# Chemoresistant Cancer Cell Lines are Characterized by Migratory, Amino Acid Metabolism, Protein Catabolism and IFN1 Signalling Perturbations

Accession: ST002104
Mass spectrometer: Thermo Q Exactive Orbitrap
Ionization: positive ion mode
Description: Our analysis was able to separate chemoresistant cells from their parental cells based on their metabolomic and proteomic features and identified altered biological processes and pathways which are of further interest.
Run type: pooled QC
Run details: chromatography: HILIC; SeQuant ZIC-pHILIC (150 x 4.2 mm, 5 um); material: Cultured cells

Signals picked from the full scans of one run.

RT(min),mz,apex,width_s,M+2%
15.39,416.725,1.2e6,22,-
15.39,260.027,1.1e6,10,-
15.39,512.682,9.9e5,29,-
15.39,950.402,9.5e5,13,-
15.39,834.489,8.7e5,18,-
15.39,482.697,8.2e5,17,-
15.39,692.548,8.1e5,18,-
15.39,460.713,8.0e5,25,-
15.41,606.569,3.1e6,18,-
15.41,114.091,2.5e6,5,-
15.41,458.715,1.8e6,31,-
15.41,572.637,1.4e6,28,-
15.41,105.104,1.2e6,3,-
15.41,808.464,9.5e5,7,-
15.41,668.521,9.3e5,8,-
15.41,960.311,9.0e5,15,-
15.41,602.576,8.1e5,18,-
15.42,608.567,2.9e6,16,-
15.42,610.563,1.8e6,15,-
15.42,956.316,1.2e6,13,-
15.42,842.397,9.2e5,13,-
15.44,778.446,1.6e6,14,-
15.44,378.729,1.5e6,14,-
15.44,666.524,1.1e6,16,-
15.44,838.402,8.5e5,13,-
15.44,788.431,8.2e5,13,-
15.45,760.622,4.6e6,10,-
15.45,757.664,4.2e6,9,-
15.45,769.572,4.1e6,11,-
15.45,750.712,3.2e6,9,-
15.45,260.815,3.0e6,15,-
15.45,494.647,2.4e6,15,-
15.45,771.568,2.4e6,10,-
15.45,758.624,2.2e6,11,-
15.45,106.086,2.2e6,15,-
15.45,751.746,1.5e6,8,-
15.45,748.714,1.5e6,9,-
15.45,743.759,1.2e6,9,-
15.45,773.564,9.8e5,10,-
15.45,737.843,9.4e5,7,-
15.47,765.578,4.2e6,11,-
15.47,774.529,4.0e6,13,-
15.47,755.668,3.9e6,9,-
15.47,142.901,3.9e6,16,-
15.47,752.709,3.8e6,9,-
15.47,764.618,3.8e6,11,-
15.47,759.662,3.6e6,9,-
15.47,766.615,2.3e6,12,-
15.47,749.751,2.2e6,8,-
15.47,761.657,2.2e6,9,-
15.47,763.579,2.2e6,11,-
15.47,753.669,1.9e6,9,-
15.47,756.702,1.6e6,9,-
15.47,191.910,1.4e6,14,-
15.47,740.802,1.4e6,7,-
15.47,193.907,1.3e6,10,-
15.47,744.796,1.2e6,7,-
15.48,767.575,4.8e6,11,-
15.48,762.620,4.8e6,10,-
15.48,770.534,4.3e6,12,-
15.48,121.975,3.8e6,19,-
15.48,747.754,3.0e6,8,-
15.48,754.706,3.0e6,9,-
15.48,436.688,2.6e6,15,-
15.48,745.757,2.3e6,9,-
15.48,179.933,2.0e6,17,-
15.48,768.535,2.0e6,11,-
15.48,742.798,1.9e6,8,-
15.48,181.930,1.4e6,15,-
15.48,763.654,8.0e5,8,-
15.50,772.531,4.8e6,13,-
15.50,105.042,4.1e6,73,-
15.50,776.525,2.3e6,15,-
15.50,781.480,1.8e6,13,-
15.50,202.856,1.3e6,17,-
15.50,496.643,9.2e5,14,-
15.51,777.486,4.1e6,13,-
15.51,779.483,3.1e6,12,-
15.51,786.435,1.8e6,14,-
15.51,783.477,9.3e5,12,-
15.53,548.611,5.2e6,16,-
15.53,782.441,3.8e6,15,-
15.53,550.608,3.8e6,15,-
15.53,775.489,3.2e6,13,-
15.53,780.444,3.0e6,14,-
15.53,604.573,2.6e6,15,-
15.53,664.527,1.2e6,19,-
15.53,778.522,1.2e6,16,-
15.53,320.770,1.0e6,14,-
15.53,948.403,8.0e5,12,-
15.54,546.614,3.7e6,19,-
15.54,486.658,3.3e6,15,-
15.54,784.438,2.9e6,15,-
15.54,552.605,1.9e6,16,-
15.54,773.490,1.7e6,13,-
15.54,544.617,1.6e6,15,-
15.54,123.972,1.5e6,21,-
15.54,958.314,1.2e6,13,-
15.54,898.357,1.1e6,14,-
15.54,900.354,9.4e5,15,-
15.54,662.530,8.7e5,17,-
15.56,470.689,1.6e6,8,-
15.56,840.399,1.2e6,14,-
15.57,340.803,2.6e6,34,-
15.57,514.679,2.2e6,8,-
15.57,472.686,1.6e6,29,-
15.57,574.634,1.6e6,8,-
15.57,224.886,1.1e6,36,-
15.57,634.589,1.1e6,9,-
15.57,656.619,1.1e6,8,-
15.57,576.631,9.9e5,25,-
15.57,718.571,9.6e5,6,-
15.59,298.810,3.8e6,34,-
15.59,398.762,2.9e6,32,-
15.59,418.746,2.5e6,8,-
15.59,356.769,2.5e6,31,-
15.59,456.720,2.4e6,31,-
15.59,478.703,2.0e6,8,-
15.59,516.675,2.0e6,29,-
15.59,410.733,1.9e6,29,-
15.59,480.699,1.9e6,7,-
15.59,280.847,1.9e6,37,-
15.59,632.593,1.5e6,32,-
15.59,658.616,1.2e6,8,-
15.59,742.598,1.2e6,5,-
15.59,800.558,1.1e6,5,-
15.59,682.643,1.1e6,5,-
15.59,343.862,1.0e6,7,-
15.59,530.645,9.9e5,8,-
15.59,596.616,9.2e5,8,-
15.59,544.697,8.8e5,6,-
15.59,594.619,8.7e5,6,-
15.59,798.558,8.0e5,7,-
15.60,138.074,5.3e6,11,-
15.60,362.785,4.7e6,7,-
15.60,360.788,3.6e6,8,-
15.60,422.787,2.6e6,7,-
15.60,422.741,2.4e6,8,-
15.60,366.826,2.4e6,8,-
15.60,566.727,2.1e6,6,-
15.60,540.703,2.1e6,8,-
15.60,282.844,2.0e6,33,-
15.60,396.765,1.9e6,31,-
15.60,285.903,1.8e6,8,-
15.60,222.889,1.8e6,36,-
15.60,564.729,1.6e6,5,-
15.60,626.683,1.6e6,5,-
15.60,484.741,1.6e6,7,-
15.60,624.685,1.6e6,5,-
15.60,426.782,1.6e6,6,-
15.60,568.725,1.5e6,7,-
15.60,652.706,1.4e6,5,-
15.60,342.800,1.4e6,11,-
15.60,826.581,1.3e6,5,-
15.60,476.707,1.2e6,7,-
15.60,287.900,1.2e6,8,-
15.60,460.740,1.1e6,6,-
15.60,768.617,1.1e6,28,-
15.60,229.941,1.0e6,9,-
15.60,536.662,1.0e6,5,-
15.60,684.640,1.0e6,6,-
15.60,404.775,1.0e6,6,-
15.60,345.858,1.0e6,6,-
15.60,562.684,9.7e5,5,-
15.60,646.667,9.7e5,5,-
15.60,403.818,9.5e5,7,-
15.60,824.584,9.3e5,5,-
15.60,368.824,9.2e5,6,-
15.60,622.687,9.1e5,6,-
15.60,424.739,8.9e5,7,-
15.60,620.642,8.7e5,5,-
15.60,502.729,8.2e5,6,-
15.60,886.534,8.1e5,5,-
15.62,122.938,4.7e6,37,-
15.62,424.785,3.5e6,7,-
15.62,448.812,3.4e6,5,-
15.62,306.823,3.3e6,7,-
15.62,386.811,3.2e6,5,-
15.62,408.793,3.2e6,6,-
15.62,450.810,3.1e6,5,-
15.62,342.822,2.9e6,7,-
15.62,508.770,2.8e6,6,-
15.62,344.819,2.7e6,7,-
15.62,388.809,2.7e6,7,-
15.62,364.830,2.6e6,7,-
15.62,592.750,2.5e6,5,-
15.62,446.767,2.4e6,6,-
15.62,506.772,2.3e6,6,-
15.62,650.708,2.1e6,5,-
15.62,227.945,2.1e6,9,-
15.62,402.778,2.0e6,5,-
15.62,444.770,1.9e6,6,-
15.62,590.752,1.9e6,5,-
15.62,308.868,1.8e6,7,-
15.62,182.893,1.8e6,34,-
15.62,468.749,1.8e6,5,-
15.62,400.781,1.8e6,6,-
15.62,504.727,1.8e6,5,-
15.62,674.734,1.6e6,5,-
15.62,530.750,1.5e6,5,-
